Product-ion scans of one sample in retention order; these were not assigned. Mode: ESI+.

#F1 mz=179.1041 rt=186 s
Mass | 56.965 | 97.991 | 116.002 | 139.018 | 155.975 | 179.105
Relative intensity | 100 | 55 | 17 | 7 | 5 | 5

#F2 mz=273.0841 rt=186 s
Mass | 56.965 | 57.059 | 84.960 | 102.970 | 158.927 | 172.079 | 208.954 | 231.090 | 232.927 | 250.938 | 255.944 | 273.083
Relative intensity | 16 | 9 | 50 | 13 | 13 | 14 | 25 | 25 | 57 | 20 | 16 | 100

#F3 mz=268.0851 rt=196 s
Mass | 171.033 | 189.044 | 209.048 | 227.059 | 245.048 | 245.069 | 250.075 | 263.080 | 268.086
Relative intensity | 9 | 7 | 8 | 59 | 5 | 100 | 7 | 35 | 18

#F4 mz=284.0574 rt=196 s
Mass | 89.059 | 187.005 | 225.021 | 243.030 | 261.042 | 284.057
Relative intensity | 7 | 8 | 8 | 12 | 100 | 22

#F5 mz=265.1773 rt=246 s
Mass | 58.065 | 67.054 | 81.070 | 84.943 | 93.069 | 95.086 | 121.101 | 247.169 | 265.177
Relative intensity | 2 | 2 | 4 | 2 | 3 | 5 | 4 | 3 | 100

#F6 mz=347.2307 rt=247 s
Mass | 60.051 | 69.034 | 73.877 | 103.880 | 105.070 | 183.137 | 187.123 | 215.119 | 347.231
Relative intensity | 3 | 4 | 3 | 4 | 4 | 4 | 5 | 7 | 100

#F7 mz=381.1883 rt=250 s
Mass | 67.097 | 71.996 | 280.160 | 330.202 | 362.231 | 363.235 | 381.187
Relative intensity | 1 | 1 | 1 | 1 | 14 | 8 | 100

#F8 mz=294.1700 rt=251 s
Mass | 67.054 | 120.011 | 138.022 | 253.066 | 253.141 | 262.180 | 294.170
Relative intensity | 4 | 7 | 100 | 6 | 6 | 18 | 20

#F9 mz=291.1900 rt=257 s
Mass | 67.055 | 69.070 | 81.070 | 84.960 | 93.070 | 131.085 | 175.112 | 193.139 | 226.922 | 227.095 | 245.105 | 258.185 | 269.057 | 273.184 | 291.194
Relative intensity | 19 | 18 | 17 | 17 | 25 | 22 | 27 | 21 | 25 | 18 | 23 | 24 | 19 | 18 | 100

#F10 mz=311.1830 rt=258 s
Mass | 67.054 | 69.070 | 74.994 | 81.070 | 84.960 | 85.029 | 91.054 | 93.069 | 95.086 | 97.065 | 103.081 | 108.044 | 119.085 | 125.096 | 145.101 | 149.096 | 151.112 | 163.062 | 232.902 | 239.958 | 240.009 | 311.179
Relative intensity | 2 | 2 | 2 | 5 | 4 | 5 | 2 | 5 | 4 | 3 | 2 | 3 | 3 | 3 | 3 | 4 | 4 | 3 | 3 | 2 | 3 | 100

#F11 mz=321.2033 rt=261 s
Mass | 83.963 | 84.960 | 93.001 | 158.011 | 202.107 | 257.068 | 257.106 | 288.196 | 304.223 | 321.204
Relative intensity | 3 | 4 | 3 | 3 | 3 | 12 | 4 | 4 | 4 | 100

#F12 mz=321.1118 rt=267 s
Mass | 56.965 | 182.996 | 201.007 | 219.017 | 224.023 | 257.069 | 257.105 | 258.072 | 271.085 | 275.080 | 275.111 | 280.085 | 304.226
Relative intensity | 5 | 25 | 48 | 10 | 5 | 100 | 17 | 5 | 4 | 74 | 6 | 40 | 13

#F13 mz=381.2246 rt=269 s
Mass | 72.013 | 80.948 | 102.970 | 222.902 | 343.882 | 381.226
Relative intensity | 3 | 4 | 4 | 4 | 4 | 100

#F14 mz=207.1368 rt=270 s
Mass | 84.960 | 85.963 | 102.970 | 125.986 | 126.990 | 143.997 | 145.000 | 153.054 | 167.013
Relative intensity | 100 | 7 | 12 | 20 | 4 | 20 | 5 | 5 | 7

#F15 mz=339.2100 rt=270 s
Mass | 81.070 | 100.075 | 109.101 | 227.950 | 269.206 | 316.906 | 339.213
Relative intensity | 2 | 2 | 2 | 2 | 2 | 2 | 100

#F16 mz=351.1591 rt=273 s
Mass | 251.095 | 269.105 | 287.116 | 288.120 | 301.132 | 305.126 | 310.132 | 328.143
Relative intensity | 5 | 42 | 100 | 5 | 5 | 67 | 29 | 14

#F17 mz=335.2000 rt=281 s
Mass | 105.070 | 197.012 | 243.135 | 253.110 | 271.086 | 271.121 | 289.132 | 294.137
Relative intensity | 100 | 4 | 7 | 7 | 10 | 59 | 15 | 12

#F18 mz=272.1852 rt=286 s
Mass | 55.055 | 57.070 | 67.055 | 69.070 | 76.040 | 81.070 | 83.085 | 84.960 | 85.065 | 95.086 | 97.101 | 105.070 | 105.109 | 109.101 | 119.086 | 121.101 | 133.101 | 137.133 | 155.143 | 161.133 | 179.144 | 203.119 | 208.955 | 254.175 | 272.187
Relative intensity | 8 | 7 | 15 | 26 | 79 | 59 | 12 | 10 | 6 | 100 | 8 | 7 | 6 | 12 | 10 | 7 | 8 | 69 | 55 | 38 | 12 | 6 | 11 | 15 | 61

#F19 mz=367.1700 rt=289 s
Mass | 116.895 | 181.046 | 212.196 | 256.733 | 297.775 | 341.827 | 367.171
Relative intensity | 4 | 5 | 5 | 4 | 4 | 5 | 100

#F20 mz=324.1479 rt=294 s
Mass | 81.070 | 84.960 | 122.007 | 138.022 | 139.025 | 140.017 | 245.105 | 253.112 | 255.127 | 265.111 | 283.121 | 301.132 | 302.133 | 305.210 | 319.142 | 324.149
Relative intensity | 5 | 11 | 4 | 58 | 14 | 30 | 5 | 6 | 11 | 14 | 100 | 83 | 5 | 5 | 63 | 28

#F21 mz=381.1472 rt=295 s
Mass | 52.998 | 96.895 | 106.851 | 130.015 | 243.068 | 281.083 | 299.093 | 313.791 | 317.104 | 340.121
Relative intensity | 6 | 7 | 7 | 7 | 14 | 25 | 38 | 8 | 100 | 60

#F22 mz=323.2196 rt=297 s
Mass | 74.892 | 74.931 | 90.955 | 97.101 | 123.915 | 179.068 | 235.130 | 254.834 | 280.195 | 283.229 | 323.219
Relative intensity | 3 | 4 | 3 | 5 | 4 | 6 | 23 | 5 | 4 | 5 | 100

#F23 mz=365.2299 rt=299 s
Mass | 88.953 | 148.117 | 172.935 | 193.246 | 320.746 | 365.230
Relative intensity | 4 | 4 | 4 | 4 | 5 | 100

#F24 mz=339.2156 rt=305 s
Mass | 81.070 | 84.960 | 85.980 | 95.085 | 97.991 | 105.946 | 110.991 | 182.072 | 256.121 | 274.132 | 307.180 | 339.214
Relative intensity | 7 | 5 | 4 | 8 | 5 | 4 | 5 | 4 | 5 | 7 | 5 | 100

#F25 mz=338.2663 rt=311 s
Mass | 67.055 | 68.988 | 81.070 | 84.960 | 107.085 | 113.031 | 123.080 | 147.117 | 179.105 | 193.119 | 195.064 | 207.179 | 232.929 | 249.147 | 306.674 | 320.225 | 338.269
Relative intensity | 2 | 2 | 5 | 5 | 3 | 2 | 2 | 4 | 4 | 3 | 4 | 3 | 6 | 3 | 3 | 4 | 100

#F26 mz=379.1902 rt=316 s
Mass | 82.065 | 93.070 | 95.085 | 262.253 | 263.256 | 279.126 | 297.136 | 315.147 | 333.158 | 334.162 | 338.163 | 356.175
Relative intensity | 14 | 5 | 5 | 69 | 26 | 5 | 34 | 100 | 86 | 5 | 28 | 17

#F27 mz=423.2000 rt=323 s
Mass | 63.883 | 95.086 | 103.006 | 121.100 | 129.055 | 168.981 | 203.175 | 246.055 | 277.216 | 377.448
Relative intensity | 43 | 52 | 50 | 61 | 100 | 51 | 55 | 55 | 84 | 53

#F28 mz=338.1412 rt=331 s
Mass | 127.036 | 295.097 | 297.114 | 315.125 | 316.128 | 329.141 | 338.141
Relative intensity | 11 | 16 | 95 | 100 | 8 | 6 | 38

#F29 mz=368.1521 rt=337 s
Mass | 55.978 | 82.081 | 84.960 | 85.029 | 181.081 | 209.269 | 297.114 | 309.114 | 327.124 | 345.137 | 368.148
Relative intensity | 19 | 19 | 21 | 85 | 21 | 22 | 28 | 23 | 32 | 100 | 35

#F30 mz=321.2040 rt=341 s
Mass | 81.070 | 84.960 | 93.070 | 95.086 | 105.070 | 110.116 | 117.124 | 140.124 | 155.960 | 271.713 | 321.203
Relative intensity | 2 | 3 | 3 | 3 | 4 | 2 | 3 | 3 | 3 | 3 | 100

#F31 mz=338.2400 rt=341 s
Mass | 81.070 | 84.960 | 93.037 | 95.086 | 107.086 | 119.085 | 133.065 | 133.113 | 200.162 | 222.225 | 232.928 | 250.939 | 290.218 | 315.124 | 338.237
Relative intensity | 8 | 11 | 6 | 7 | 6 | 6 | 9 | 6 | 7 | 5 | 12 | 8 | 5 | 8 | 100

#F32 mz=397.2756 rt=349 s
Mass | 70.073 | 95.085 | 119.085 | 184.074 | 379.266 | 379.313 | 397.274
Relative intensity | 3 | 4 | 21 | 6 | 6 | 76 | 100

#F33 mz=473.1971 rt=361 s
Mass | 136.931 | 154.942 | 172.952 | 177.958 | 190.963 | 192.957 | 195.969 | 210.968 | 228.979 | 233.984 | 246.989 | 251.994 | 319.194 | 337.205 | 360.220 | 399.159 | 455.186 | 473.197
Relative intensity | 15 | 27 | 22 | 3 | 4 | 5 | 4 | 24 | 19 | 4 | 3 | 3 | 31 | 22 | 7 | 6 | 43 | 100

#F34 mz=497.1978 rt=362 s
Mass | 136.931 | 154.942 | 172.952 | 195.968 | 210.968 | 228.978 | 233.984 | 343.195 | 344.199 | 361.204 | 384.222 | 423.161 | 455.188 | 473.196 | 474.201 | 479.187 | 480.190 | 497.197
Relative intensity | 12 | 21 | 22 | 5 | 24 | 18 | 4 | 70 | 5 | 5 | 6 | 7 | 5 | 10 | 5 | 100 | 10 | 24

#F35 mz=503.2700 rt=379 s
Mass | 86.096 | 467.298 | 468.301 | 503.275
Relative intensity | 4 | 100 | 11 | 16

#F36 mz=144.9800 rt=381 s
Mass | 62.929 | 103.955 | 121.966 | 122.019 | 144.982
Relative intensity | 22 | 12 | 100 | 6 | 21

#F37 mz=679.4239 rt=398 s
Mass | 341.179 | 342.182 | 359.189 | 360.192 | 377.201 | 382.205 | 400.215
Relative intensity | 100 | 8 | 69 | 6 | 6 | 23 | 7

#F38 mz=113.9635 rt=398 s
Mass | 62.024 | 71.029 | 72.937 | 78.037 | 80.034 | 81.996 | 82.994 | 90.948 | 91.001 | 91.999 | 94.045 | 98.009 | 113.964
Relative intensity | 8 | 100 | 21 | 7 | 14 | 30 | 5 | 9 | 75 | 15 | 16 | 6 | 6

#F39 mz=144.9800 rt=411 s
Mass | 62.929 | 103.956 | 121.966 | 144.982
Relative intensity | 20 | 15 | 100 | 16

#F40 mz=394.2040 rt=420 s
Mass | 89.060 | 351.163 | 353.177 | 354.180 | 371.188 | 372.191 | 385.202 | 394.203
Relative intensity | 12 | 19 | 91 | 4 | 100 | 5 | 9 | 42

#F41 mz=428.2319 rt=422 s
Mass | 131.002 | 267.163 | 285.173 | 286.177 | 303.184 | 304.187 | 308.189 | 326.200 | 341.200 | 382.226 | 387.205 | 428.237
Relative intensity | 5 | 14 | 100 | 7 | 55 | 4 | 20 | 9 | 19 | 6 | 33 | 9

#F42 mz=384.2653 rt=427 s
Mass | 84.960 | 343.221 | 348.288 | 349.235 | 349.291 | 361.231 | 384.261
Relative intensity | 7 | 25 | 100 | 6 | 12 | 8 | 7

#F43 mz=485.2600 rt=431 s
Mass | 449.287 | 450.288 | 485.263
Relative intensity | 100 | 11 | 12

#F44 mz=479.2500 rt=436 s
Mass | 323.166 | 341.177 | 347.166 | 349.182 | 361.182 | 367.192 | 379.193 | 390.210 | 397.204 | 398.206 | 415.215 | 420.220 | 438.230
Relative intensity | 17 | 14 | 5 | 66 | 16 | 19 | 35 | 19 | 100 | 5 | 56 | 11 | 36

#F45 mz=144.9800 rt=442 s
Mass | 62.929 | 103.955 | 121.966 | 144.982
Relative intensity | 21 | 18 | 100 | 15

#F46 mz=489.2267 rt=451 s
Mass | 105.070 | 119.049 | 211.094 | 451.301
Relative intensity | 100 | 12 | 7 | 7

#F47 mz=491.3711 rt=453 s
Mass | 71.086 | 90.977 | 109.101 | 140.068 | 211.094 | 215.021 | 441.820 | 473.360 | 474.363 | 491.367
Relative intensity | 4 | 4 | 4 | 10 | 94 | 4 | 5 | 100 | 19 | 26

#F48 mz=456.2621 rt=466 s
Mass | 295.193 | 313.204 | 314.207 | 331.215 | 336.221 | 354.231 | 369.231 | 415.236
Relative intensity | 24 | 100 | 8 | 33 | 21 | 8 | 14 | 26

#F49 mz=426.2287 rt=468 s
Mass | 72.937 | 113.964 | 146.974 | 164.985 | 169.990 | 307.135 | 309.151 | 311.166 | 327.161 | 329.177 | 330.178 | 343.193 | 347.188 | 350.178 | 352.193 | 353.197 | 370.204 | 384.166 | 385.165 | 385.208 | 393.218 | 426.228
Relative intensity | 6 | 5 | 38 | 9 | 10 | 11 | 20 | 22 | 10 | 100 | 7 | 4 | 29 | 5 | 31 | 5 | 8 | 9 | 6 | 15 | 7 | 4

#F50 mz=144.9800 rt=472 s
Mass | 62.929 | 103.955 | 121.966 | 144.982
Relative intensity | 21 | 20 | 100 | 14

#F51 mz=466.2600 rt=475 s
Mass | 57.070 | 67.055 | 69.044 | 71.086 | 76.100 | 81.070 | 89.060 | 95.086 | 133.086 | 239.149 | 383.312 | 385.321
Relative intensity | 47 | 53 | 44 | 50 | 44 | 84 | 100 | 78 | 80 | 80 | 58 | 71

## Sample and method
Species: Mus musculus
Mass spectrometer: Q Exactive
Study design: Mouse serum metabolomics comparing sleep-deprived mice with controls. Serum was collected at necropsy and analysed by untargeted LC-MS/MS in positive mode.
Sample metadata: extract: methanol-water (4:1); method: C18 reverse phase, positive mode, Q Exactive; health: healthy; strain: C57BL/6N; treatment: control (no sleep deprivation); material: serum
Study: ONR Primary - plasma
Repository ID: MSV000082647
